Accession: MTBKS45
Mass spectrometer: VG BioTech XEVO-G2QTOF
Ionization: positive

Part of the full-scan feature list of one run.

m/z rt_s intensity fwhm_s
382.032 83 3.3e2 1
196.063 83 3.8e2 2
310.089 84 3.9e2 1
382.039 84 2.7e2 1
348.068 84 4.3e2 3
358.101 84 3.7e2 1
162.023 84 3.1e2 1
196.044 84 5.6e2 1
175.115 85 3.2e2 1
179.050 85 5.9e2 1
182.028 85 5.1e2 1
179.047 85 6.2e2 1
358.095 86 3.9e2 2
175.119 86 4.6e2 3
196.065 86 3.3e2 1
196.048 86 6.5e2 3
186.957 86 3.7e2 2
162.023 87 4.5e2 2
196.049 87 5.2e2 1
251.067 88 3.0e2 2
150.058 88 6.5e2 4
116.071 89 2.7e2 0
133.032 89 3.3e2 2
251.067 89 4.8e2 1
175.120 89 4.4e2 3
159.966 89 2.8e2 2
196.046 90 6.3e2 2
169.034 90 4.3e2 1
251.070 91 4.6e2 2
358.096 91 3.3e2 3
130.049 91 2.9e2 1
310.097 92 6.5e2 2
251.066 92 4.4e2 1
251.069 92 6.1e2 2
340.078 92 3.8e2 1
186.958 93 4.0e2 4
130.049 93 3.3e2 2
358.099 93 3.8e2 1
168.064 94 3.5e2 1
196.065 94 2.8e2 1
